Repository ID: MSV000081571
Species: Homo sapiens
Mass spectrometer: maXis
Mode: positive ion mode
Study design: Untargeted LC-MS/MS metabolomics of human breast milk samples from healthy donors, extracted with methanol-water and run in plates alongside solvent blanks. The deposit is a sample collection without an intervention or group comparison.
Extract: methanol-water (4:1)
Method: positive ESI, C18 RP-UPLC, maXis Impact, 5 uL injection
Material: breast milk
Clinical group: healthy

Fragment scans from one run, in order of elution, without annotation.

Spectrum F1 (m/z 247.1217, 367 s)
Top (50-100%): 211.099; 247.121 | High (20-50%): 229.110 | Mid (5-20%): 106.037; 124.086; 134.016; 149.015; 187.067; 197.117; 212.098; 213.041; 230.011; 230.113; 231.162

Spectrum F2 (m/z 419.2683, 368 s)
Top (50-100%): 265.132 | High (20-50%): 229.111; 247.122 | Mid (5-20%): 211.100; 266.135; 283.142 | Low (0-5%): 212.104; 248.124; 249.130; 267.136; 419.268

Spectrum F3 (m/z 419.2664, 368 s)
Top (50-100%): 247.120; 265.133 | High (20-50%): 211.102; 229.109 | Mid (5-20%): 248.125; 266.133; 283.146; 284.144; 401.261 | Low (0-5%): 116.978; 186.914; 197.078; 225.933; 230.117; 241.019; 249.123; 256.062; 288.027

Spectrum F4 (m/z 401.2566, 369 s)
Top (50-100%): 265.133 | High (20-50%): 247.121; 266.137 | Mid (5-20%): 100.109; 109.045; 134.014; 195.028; 197.011; 211.095; 212.895; 229.113; 248.126; 260.767; 273.133; 283.145; 287.029; 353.045; 382.252

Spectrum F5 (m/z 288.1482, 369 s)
Top (50-100%): 247.122; 265.132 | Mid (5-20%): 97.989; 137.995; 178.062; 194.945; 195.066; 211.100; 229.111; 230.113; 231.092; 233.038; 248.122; 249.160; 266.129 | Low (0-5%): 110.060; 146.094; 188.027

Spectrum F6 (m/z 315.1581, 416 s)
Top (50-100%): 275.153 | High (20-50%): 239.133; 257.142; 293.161 | Mid (5-20%): 255.106; 269.083; 276.162; 277.154; 291.122; 311.173 | Low (0-5%): 112.974; 116.967; 149.023; 205.015; 207.050; 247.045; 294.161; 309.134

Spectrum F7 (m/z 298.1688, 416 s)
Top (50-100%): 275.152; 293.165 | High (20-50%): 239.132; 276.156 | Mid (5-20%): 149.133; 217.076; 242.133; 257.141; 259.174; 261.153; 277.160; 279.144; 294.171 | Low (0-5%): 85.962; 187.153; 243.126; 248.238; 267.012

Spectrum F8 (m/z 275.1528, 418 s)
Top (50-100%): 275.152 | High (20-50%): 239.131; 257.143 | Mid (5-20%): 240.148; 258.146 | Low (0-5%): 110.977; 145.016; 149.025; 160.040; 165.006; 165.042; 167.036; 169.053; 193.073; 215.094; 223.152; 242.126; 245.038

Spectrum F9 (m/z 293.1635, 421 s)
Top (50-100%): 275.153 | High (20-50%): 239.134; 257.145; 293.166 | Mid (5-20%): 240.139; 258.145; 276.167 | Low (0-5%): 98.979; 123.024; 147.000; 162.107; 165.007; 169.053; 170.086; 193.104; 239.087; 241.134; 277.159

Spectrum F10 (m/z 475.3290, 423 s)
Top (50-100%): 275.153 | High (20-50%): 293.164 | Mid (5-20%): 239.132; 257.143; 276.154 | Low (0-5%): 240.139; 245.049; 258.146; 277.192; 293.120; 294.166; 311.169; 317.172; 363.168; 439.307; 475.329

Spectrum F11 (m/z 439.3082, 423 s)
Top (50-100%): 275.152 | High (20-50%): 239.132; 257.141; 293.164 | Mid (5-20%): 276.157; 294.165; 311.178; 357.230 | Low (0-5%): 135.029; 189.026; 193.992; 257.195; 259.147; 266.285; 273.094; 312.188; 381.184; 421.268

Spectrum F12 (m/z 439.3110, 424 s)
Top (50-100%): 275.153 | High (20-50%): 293.165 | Mid (5-20%): 201.184; 239.131; 240.135; 257.143; 276.156; 294.166; 311.173 | Low (0-5%): 131.040; 217.100; 247.049; 258.154; 270.086; 277.146; 281.261; 293.240; 422.230

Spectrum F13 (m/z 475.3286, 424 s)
Top (50-100%): 275.153 | High (20-50%): 257.141; 293.164 | Mid (5-20%): 276.158; 341.206; 475.330 | Low (0-5%): 153.015; 176.032; 258.144; 264.265; 274.924; 311.181; 316.872; 415.035; 416.200; 439.305; 439.336; 441.328

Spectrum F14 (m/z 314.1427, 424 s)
Top (50-100%): 275.153 | High (20-50%): 257.143; 293.163 | Mid (5-20%): 119.084; 149.058; 239.128; 276.154 | Low (0-5%): 105.039; 137.013; 148.991; 149.028; 203.065; 267.167; 269.092; 271.095; 291.139; 292.117; 294.167

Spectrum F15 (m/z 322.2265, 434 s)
Top (50-100%): 303.186 | High (20-50%): 131.001; 149.011; 285.174; 304.185 | Mid (5-20%): 112.990; 134.996; 167.029; 181.036; 213.086; 223.052; 224.054; 229.219; 267.158; 267.180; 285.243; 300.153; 312.357

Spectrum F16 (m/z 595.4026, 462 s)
Top (50-100%): 317.179; 335.190 | Mid (5-20%): 318.181; 336.193 | Low (0-5%): 301.201; 337.190

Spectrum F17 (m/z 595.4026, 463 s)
Top (50-100%): 317.179; 335.190 | High (20-50%): 336.192 | Mid (5-20%): 318.182 | Low (0-5%): 337.190

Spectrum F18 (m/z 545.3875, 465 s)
Top (50-100%): 317.179; 335.191 | High (20-50%): 336.193 | Mid (5-20%): 318.182 | Low (0-5%): 301.201; 319.192; 337.190; 353.204; 354.202

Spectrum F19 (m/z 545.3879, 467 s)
Top (50-100%): 317.179; 335.191 | Mid (5-20%): 318.184; 336.192 | Low (0-5%): 337.189; 353.196

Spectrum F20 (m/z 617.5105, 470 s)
Top (50-100%): 184.073; 540.003; 617.512 | High (20-50%): 377.182; 393.965; 415.977; 477.987 | Mid (5-20%): 133.061; 158.995; 173.020; 248.973; 267.939; 313.194; 313.274; 351.957; 427.762; 558.025; 598.454

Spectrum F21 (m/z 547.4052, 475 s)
Top (50-100%): 311.188; 329.198; 545.404 | High (20-50%): 293.181 | Mid (5-20%): 312.190; 313.192; 330.203; 547.409 | Low (0-5%): 97.103; 199.094; 218.951; 275.995; 294.186; 295.190; 331.237; 347.210; 392.039; 421.134

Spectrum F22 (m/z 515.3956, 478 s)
Top (50-100%): 223.048; 231.142; 313.203; 331.216; 350.258; 387.242 | High (20-50%): 149.012; 167.022; 332.221; 350.760; 405.251 | Mid (5-20%): 112.026; 131.002; 224.051; 295.195; 313.277; 349.224; 388.247

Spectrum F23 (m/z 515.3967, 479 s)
Top (50-100%): 223.049; 231.144; 331.219 | High (20-50%): 112.028; 167.020; 295.191; 332.221; 350.257; 387.244; 405.258 | Mid (5-20%): 95.088; 109.100; 149.014; 239.237; 313.205; 349.229; 350.759; 388.240

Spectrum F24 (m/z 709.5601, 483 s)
Top (50-100%): 353.266; 379.282 | High (20-50%): 354.272 | Mid (5-20%): 184.074; 302.061; 343.191; 363.264; 380.282 | Low (0-5%): 170.995; 327.111; 337.203; 351.185; 353.195; 355.263; 394.096; 413.978; 561.382; 707.481

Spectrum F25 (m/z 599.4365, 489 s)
Top (50-100%): 337.206 | High (20-50%): 319.196; 338.208 | Mid (5-20%): 355.216; 356.217 | Low (0-5%): 320.198; 321.227; 339.211

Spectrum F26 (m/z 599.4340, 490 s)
Top (50-100%): 337.206 | High (20-50%): 319.193; 338.209; 355.215 | Mid (5-20%): 320.201 | Low (0-5%): 339.221; 356.221

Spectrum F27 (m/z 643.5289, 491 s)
Top (50-100%): 643.525 | Mid (5-20%): 105.067; 115.974; 121.067; 184.892; 239.185; 257.247; 286.110; 300.914; 331.269; 339.290; 361.276; 525.039 | Low (0-5%): 149.128; 171.014; 317.173; 341.180

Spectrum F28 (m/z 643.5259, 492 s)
Top (50-100%): 643.529 | Mid (5-20%): 243.037; 283.278; 291.220; 337.207; 340.295; 361.287; 394.303; 605.555 | Low (0-5%): 101.083; 537.260; 588.046

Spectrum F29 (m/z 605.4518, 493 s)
Top (50-100%): 325.211 | High (20-50%): 326.218; 603.444 | Mid (5-20%): 327.218; 605.456 | Low (0-5%): 303.031; 304.220; 331.221; 335.161; 337.168; 337.202; 338.213; 341.201; 353.306; 359.210; 369.204; 525.271; 539.394

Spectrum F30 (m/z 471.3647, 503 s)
Top (50-100%): 471.368 | Mid (5-20%): 251.051; 307.110; 337.210; 363.180 | Low (0-5%): 181.052; 184.073; 213.037; 220.871; 233.093; 253.092; 269.171; 293.949; 297.150; 325.126; 325.241; 339.226; 469.228
